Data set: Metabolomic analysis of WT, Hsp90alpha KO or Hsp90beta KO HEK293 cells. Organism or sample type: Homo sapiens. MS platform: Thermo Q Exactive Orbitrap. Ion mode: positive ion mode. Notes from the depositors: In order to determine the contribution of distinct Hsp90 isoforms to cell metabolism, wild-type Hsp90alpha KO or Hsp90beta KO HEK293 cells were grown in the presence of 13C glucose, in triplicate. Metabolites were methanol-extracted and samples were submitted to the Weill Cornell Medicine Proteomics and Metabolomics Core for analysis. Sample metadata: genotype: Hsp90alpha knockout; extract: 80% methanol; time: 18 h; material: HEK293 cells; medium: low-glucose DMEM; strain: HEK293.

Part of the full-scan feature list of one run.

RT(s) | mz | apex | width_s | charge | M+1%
696 | 120.065 | 1.2e6 | 51 | 1 | 4
696 | 233.077 | 7.9e5 | 12 | - | -
697 | 204.087 | 8.9e6 | 13 | 1 | 9
697 | 210.107 | 2.1e6 | 13 | 1 | 3
697 | 302.063 | 9.6e5 | 14 | 1 | 10
697 | 190.071 | 7.4e5 | 11 | 1 | 7
697 | 603.119 | 6.2e5 | 9 | 1 | 21
697 | 168.065 | 4.4e5 | 13 | 1 | 14
699 | 138.055 | 1.6e6 | 13 | 1 | 8
699 | 212.053 | 1.1e6 | 13 | 1 | 8
699 | 324.045 | 1.0e6 | 17 | 1 | 11
700 | 476.164 | 2.8e6 | 12 | 1 | 11
700 | 470.143 | 1.1e6 | 12 | 1 | 17
700 | 271.103 | 8.8e5 | 15 | 1 | 13
700 | 263.087 | 5.2e5 | 12 | 1 | 15
700 | 164.055 | 4.6e5 | 13 | - | -
702 | 316.133 | 4.1e6 | 11 | 1 | 9
702 | 310.113 | 1.4e6 | 12 | 1 | 14
702 | 298.122 | 7.9e5 | 11 | 1 | 8
704 | 118.086 | 6.7e5 | 8 | - | -
706 | 239.069 | 1.9e6 | 14 | 1 | 9
706 | 524.131 | 1.1e6 | 10 | 1 | 18
706 | 304.161 | 5.6e5 | 13 | 1 | 12
707 | 276.119 | 1.1e6 | 12 | 1 | 13
707 | 209.059 | 8.0e5 | 14 | 1 | 7
709 | 245.056 | 3.2e6 | 10 | 1 | 8
709 | 445.142 | 1.1e6 | 8 | 1 | 19
710 | 223.074 | 6.4e7 | 12 | 1 | 8
710 | 102.128 | 5.0e6 | 11 | - | -
710 | 134.027 | 1.8e6 | 12 | 1 | 5
712 | 226.084 | 1.1e6 | 12 | 1 | 6
713 | 134.045 | 5.6e5 | 13 | - | -
714 | 434.110 | 4.3e6 | 10 | 1 | 13
714 | 132.102 | 9.0e5 | 16 | - | -
714 | 81.045 | 8.1e5 | 19 | 1 | 6
714 | 343.191 | 7.8e5 | 13 | 1 | 6
714 | 118.086 | 6.9e5 | 10 | - | -
714 | 445.060 | 4.4e5 | 17 | 1 | 9
715 | 645.146 | 1.0e6 | 8 | 1 | 21
715 | 114.066 | 4.0e5 | 7 | - | -
716 | 104.071 | 5.9e5 | 68 | - | -
719 | 83.060 | 2.3e6 | 29 | - | -
719 | 264.039 | 1.5e6 | 26 | - | -
720 | 634.114 | 4.2e6 | 12 | 1 | 16
720 | 130.159 | 3.3e6 | 12 | - | -
720 | 213.040 | 1.6e6 | 13 | - | -
720 | 195.017 | 6.6e5 | 13 | 1 | 4
721 | 212.043 | 1.4e8 | 14 | 1 | 5
721 | 423.078 | 1.5e7 | 13 | 1 | 8
721 | 845.150 | 1.6e6 | 11 | 1 | 18
721 | 80.049 | 5.8e5 | 26 | - | -
721 | 343.112 | 5.2e5 | 9 | - | -
722 | 74.096 | 7.5e5 | 20 | - | -
722 | 234.025 | 6.0e5 | 29 | - | -
724 | 132.077 | 7.4e6 | 15 | 1 | 4
724 | 212.095 | 1.6e6 | 21 | 1 | 8
724 | 132.102 | 9.8e5 | 7 | - | -
724 | 114.066 | 8.9e5 | 17 | 1 | 5
724 | 116.071 | 8.3e5 | 12 | - | -
724 | 395.109 | 7.6e5 | 17 | - | -
725 | 118.086 | 6.8e5 | 10 | - | -
726 | 639.072 | 8.2e5 | 17 | 1 | 21
726 | 205.082 | 7.6e5 | 24 | - | -
726 | 262.103 | 4.6e5 | 20 | 1 | 12
728 | 74.096 | 7.3e5 | 7 | - | -
728 | 80.049 | 6.4e5 | 8 | - | -
730 | 130.050 | 1.1e6 | 58 | - | -
730 | 819.123 | 4.0e5 | 10 | 1 | 29
731 | 428.036 | 6.4e6 | 17 | 1 | 12
731 | 433.053 | 1.5e6 | 18 | 1 | 18
731 | 625.115 | 6.1e5 | 12 | 1 | 23
732 | 608.088 | 2.3e6 | 13 | 1 | 20
732 | 242.642 | 1.1e6 | 13 | 2 | 24
732 | 391.147 | 8.8e5 | 12 | 1 | 10
732 | 613.105 | 6.9e5 | 14 | - | -
732 | 176.055 | 6.2e5 | 24 | 1 | 8
732 | 614.108 | 5.4e5 | 12 | 1 | 27
732 | 431.046 | 4.2e5 | 16 | - | -
733 | 210.107 | 3.3e6 | 11 | 1 | 3
734 | 204.087 | 1.4e7 | 11 | 1 | 9
734 | 186.076 | 4.3e6 | 11 | 1 | 9
734 | 138.055 | 1.9e6 | 11 | 1 | 8
734 | 192.096 | 9.8e5 | 11 | - | -
734 | 144.065 | 7.5e5 | 12 | 1 | 6
734 | 126.055 | 4.8e5 | 21 | - | -
734 | 168.065 | 4.7e5 | 11 | 1 | 9
734 | 221.077 | 4.4e5 | 12 | 1 | 9
736 | 248.087 | 5.3e5 | 16 | 1 | 10
737 | 191.066 | 1.8e6 | 13 | 1 | 7
737 | 81.045 | 7.3e5 | 43 | - | -
738 | 102.128 | 5.7e6 | 6 | - | -
738 | 144.982 | 4.4e5 | 26 | - | -
739 | 196.961 | 5.2e5 | 21 | - | -
744 | 192.032 | 4.1e6 | 15 | 1 | 7
744 | 195.043 | 2.0e6 | 15 | 1 | 3
744 | 136.062 | 1.3e6 | 27 | 1 | 7
744 | 416.860 | 1.0e6 | 26 | 1 | 5
744 | 146.027 | 4.8e5 | 16 | 1 | 8
745 | 433.887 | 4.8e5 | 27 | - | -
749 | 249.046 | 4.4e5 | 20 | - | -
750 | 438.842 | 4.5e5 | 35 | - | -
751 | 291.130 | 7.5e5 | 12 | 1 | 13
753 | 102.128 | 5.7e6 | 29 | - | -
754 | 410.122 | 5.7e5 | 14 | 1 | 17
758 | 243.074 | 1.1e6 | 25 | 1 | 7
763 | 118.086 | 6.6e5 | 60 | - | -
771 | 316.133 | 5.0e6 | 15 | 1 | 9
771 | 310.113 | 1.4e6 | 15 | 1 | 15
773 | 186.016 | 1.8e6 | 13 | 1 | 7
773 | 207.998 | 4.1e5 | 11 | 1 | 7
780 | 529.986 | 5.3e5 | 12 | 1 | 11
781 | 102.128 | 5.3e6 | 5 | - | -
784 | 369.249 | 4.6e5 | 25 | 1 | 19
789 | 508.003 | 2.3e7 | 21 | 1 | 13
789 | 513.019 | 5.9e6 | 19 | 1 | 17
789 | 511.013 | 1.5e6 | 19 | - | -
789 | 525.029 | 1.4e6 | 21 | - | -
789 | 570.999 | 1.2e6 | 18 | 1 | 26
789 | 512.016 | 8.6e5 | 19 | - | -
789 | 590.109 | 7.5e5 | 18 | 1 | 23
789 | 595.125 | 6.9e5 | 17 | 1 | 11
789 | 529.971 | 4.7e5 | 15 | - | -
790 | 181.028 | 2.3e6 | 21 | - | -
790 | 222.055 | 1.4e6 | 21 | 1 | 10
792 | 189.160 | 4.5e5 | 19 | 1 | 11
792 | 241.049 | 4.0e5 | 22 | - | -
793 | 136.062 | 2.1e6 | 27 | 1 | 8
793 | 247.094 | 4.2e5 | 37 | - | -
796 | 280.113 | 4.9e5 | 16 | 1 | 11
803 | 405.009 | 9.8e5 | 26 | 1 | 10
803 | 410.026 | 7.1e5 | 27 | 1 | 10
804 | 422.036 | 1.8e6 | 19 | 1 | 12
804 | 427.052 | 1.4e6 | 19 | 1 | 10
804 | 277.103 | 5.1e5 | 21 | 1 | 13
808 | 340.081 | 8.5e5 | 24 | 1 | 10
813 | 132.102 | 7.0e5 | 51 | - | -
814 | 102.128 | 5.4e6 | 25 | - | -
822 | 404.025 | 1.2e6 | 18 | 1 | 11
822 | 409.042 | 4.3e5 | 16 | 1 | 9
822 | 292.009 | 4.2e5 | 18 | 1 | 6
823 | 613.159 | 9.3e6 | 16 | 1 | 26
824 | 635.141 | 6.5e5 | 23 | 1 | 27
828 | 74.096 | 7.7e5 | 103 | - | -
831 | 102.128 | 5.6e6 | 15 | 1 | 0
832 | 248.076 | 2.0e6 | 23 | 1 | 12
838 | 102.128 | 5.9e6 | 4 | - | -
840 | 277.103 | 8.7e5 | 13 | 1 | 14
841 | 305.098 | 6.5e6 | 13 | 1 | 12
841 | 327.080 | 2.2e6 | 14 | 1 | 13
841 | 148.060 | 1.5e6 | 18 | 1 | 7
841 | 83.060 | 1.3e6 | 21 | - | -
841 | 631.170 | 8.8e5 | 10 | 1 | 25
841 | 81.045 | 5.8e5 | 8 | - | -
842 | 132.102 | 7.0e5 | 214 | - | -
848 | 133.097 | 1.9e6 | 16 | 1 | 6
850 | 263.087 | 3.1e6 | 11 | 1 | 10
850 | 245.077 | 7.1e5 | 11 | 1 | 12
850 | 285.069 | 6.0e5 | 10 | 1 | 12
851 | 102.128 | 6.2e6 | 31 | - | -
851 | 81.045 | 5.9e5 | 205 | - | -
851 | 118.086 | 5.6e5 | 261 | - | -
856 | 249.072 | 1.5e6 | 13 | 1 | 10
860 | 444.031 | 5.2e5 | 17 | 1 | 14
861 | 449.048 | 4.1e5 | 17 | 1 | 19
865 | 489.992 | 2.0e6 | 17 | 1 | 10
865 | 181.028 | 1.3e6 | 35 | 1 | 7
865 | 487.985 | 4.8e5 | 17 | - | -
866 | 502.002 | 6.2e6 | 17 | 1 | 12
866 | 507.019 | 4.7e6 | 17 | 1 | 10
866 | 484.975 | 3.0e6 | 17 | 1 | 14
866 | 83.060 | 1.5e6 | 105 | - | -
866 | 505.012 | 1.1e6 | 17 | 1 | 53
866 | 222.055 | 8.3e5 | 30 | 1 | 9
870 | 102.128 | 6.0e6 | 22 | - | -
876 | 74.096 | 8.2e5 | 73 | - | -
880 | 489.008 | 1.2e6 | 20 | 1 | 8
881 | 483.991 | 3.5e6 | 20 | 1 | 10
888 | 215.016 | 4.2e5 | 14 | 1 | 12
904 | 102.128 | 6.3e6 | 24 | - | -
910 | 102.128 | 6.4e6 | 18 | - | -
910 | 169.095 | 7.0e5 | 21 | - | -
911 | 147.113 | 2.7e7 | 18 | 1 | 7
911 | 130.086 | 9.3e6 | 18 | 1 | 6
911 | 129.102 | 6.3e5 | 20 | 1 | 6
916 | 424.101 | 1.5e6 | 16 | 1 | 18
928 | 529.014 | 1.3e6 | 21 | - | -
930 | 523.997 | 1.8e6 | 23 | 1 | 15
940 | 175.119 | 3.3e7 | 21 | 1 | 7
942 | 197.101 | 7.9e5 | 20 | 1 | 7
942 | 176.116 | 4.5e5 | 21 | - | -
948 | 102.128 | 6.9e6 | 24 | - | -
952 | 598.067 | 5.9e5 | 17 | 1 | 19
952 | 604.088 | 4.2e5 | 17 | 1 | 15
960 | 250.038 | 5.5e5 | 18 | 1 | 12
963 | 74.096 | 8.7e5 | 70 | - | -
966 | 102.128 | 7.3e6 | 23 | - | -
984 | 74.096 | 8.8e5 | 14 | - | -
990 | 80.049 | 8.9e5 | 258 | - | -
996 | 74.096 | 8.5e5 | 5 | - | -
997 | 102.128 | 7.5e6 | 39 | - | -
997 | 108.081 | 1.2e6 | 360 | 1 | 9
1004 | 142.948 | 8.4e5 | 56 | - | -
1005 | 80.049 | 8.9e5 | 14 | - | -
1007 | 88.112 | 6.3e5 | 445 | - | -
1008 | 164.930 | 4.3e5 | 46 | - | -
1017 | 74.096 | 8.9e5 | 37 | - | -
1022 | 83.060 | 9.5e5 | 54 | - | -
1023 | 344.058 | 4.5e6 | 16 | 1 | 14
1023 | 304.066 | 4.8e5 | 15 | 1 | 14
1025 | 322.076 | 8.5e6 | 15 | 1 | 13
1025 | 665.128 | 9.8e5 | 11 | 1 | 27
1025 | 366.040 | 6.1e5 | 23 | - | -
1039 | 130.159 | 4.1e6 | 328 | - | -
1039 | 163.133 | 2.1e6 | 214 | - | -
1043 | 74.096 | 8.7e5 | 13 | - | -
1048 | 102.128 | 7.6e6 | 5 | 1 | 7
1048 | 80.049 | 9.2e5 | 43 | - | -
1048 | 142.948 | 7.9e5 | 20 | - | -
1172 | 184.073 | 7.2e5 | 8 | 1 | 5
1172 | 140.002 | 6.2e5 | 8 | - | -
1172 | 181.028 | 4.6e5 | 8 | 1 | 5
1180 | 184.073 | 4.4e5 | 25 | 1 | 6
1198 | 137.082 | 5.3e5 | 4 | - | -
1199 | 98.071 | 7.3e6 | 5 | - | -
1202 | 83.060 | 1.6e6 | 12 | - | -
1202 | 112.063 | 1.3e6 | 11 | - | -
1202 | 84.055 | 1.2e6 | 13 | 1 | 3
1202 | 100.039 | 1.2e6 | 12 | 1 | 5
1202 | 126.066 | 9.9e5 | 11 | 1 | 6
1202 | 84.081 | 6.1e5 | 13 | 1 | 5
1202 | 107.060 | 5.3e5 | 13 | 1 | 9
1202 | 124.082 | 4.6e5 | 10 | - | -
1203 | 123.079 | 1.1e7 | 13 | 1 | 6
1203 | 135.079 | 4.3e6 | 8 | - | -
1203 | 99.079 | 2.2e6 | 9 | 1 | 4
1203 | 82.052 | 1.9e6 | 13 | 1 | 4
1203 | 85.040 | 1.5e6 | 14 | 1 | 3
1203 | 126.102 | 7.4e5 | 7 | - | -
1203 | 124.090 | 5.8e5 | 13 | 1 | 18
1203 | 110.071 | 4.4e5 | 12 | - | -
1203 | 127.086 | 4.2e5 | 12 | - | -
1204 | 98.071 | 1.2e7 | 8 | - | -
1204 | 100.063 | 2.4e6 | 14 | 1 | 4
1204 | 81.045 | 2.3e6 | 10 | 1 | 5
1204 | 99.055 | 1.4e6 | 14 | 1 | 5
1204 | 87.091 | 1.1e6 | 8 | - | -
1204 | 103.086 | 8.5e5 | 8 | - | -
1204 | 114.091 | 6.8e5 | 11 | 1 | 6
1204 | 124.091 | 6.4e5 | 12 | 1 | 16
1206 | 161.082 | 2.0e6 | 11 | 1 | 8
1206 | 130.050 | 9.8e5 | 11 | 1 | 5
1206 | 72.068 | 5.2e5 | 13 | - | -
1206 | 134.071 | 4.2e5 | 10 | - | -
1207 | 124.087 | 9.5e7 | 12 | 1 | 8
1207 | 149.082 | 6.9e6 | 11 | 1 | 8
1207 | 135.079 | 5.8e6 | 4 | 1 | 8
1207 | 179.092 | 3.2e6 | 9 | 1 | 8
1207 | 176.105 | 3.1e6 | 9 | 1 | 8
1207 | 166.108 | 2.8e6 | 9 | 1 | 7
1207 | 111.079 | 2.7e6 | 11 | 1 | 5
1207 | 94.052 | 2.3e6 | 11 | 1 | 5
1207 | 178.108 | 2.1e6 | 9 | 1 | 9
1207 | 371.315 | 1.9e6 | 16 | 1 | 25
1207 | 163.133 | 1.9e6 | 11 | 1 | 8
1207 | 167.092 | 1.8e6 | 9 | 1 | 9
1207 | 140.082 | 1.7e6 | 12 | 1 | 7
1207 | 163.097 | 1.1e6 | 9 | 1 | 8
1207 | 125.084 | 9.7e5 | 11 | 1 | 8
1207 | 202.108 | 8.4e5 | 9 | 1 | 10
1207 | 139.074 | 8.0e5 | 9 | - | -
1207 | 152.105 | 6.6e5 | 9 | 1 | 7
1207 | 153.089 | 6.4e5 | 9 | 1 | 8
1207 | 196.119 | 6.0e5 | 9 | 1 | 9
1207 | 156.077 | 4.8e5 | 13 | - | -
1207 | 158.154 | 4.4e5 | 9 | 1 | 9
1207 | 153.077 | 4.2e5 | 9 | - | -
1207 | 130.159 | 4.1e5 | 13 | 1 | 8
1207 | 388.341 | 4.1e5 | 9 | 1 | 25
1211 | 155.974 | 6.5e5 | 12 | - | -
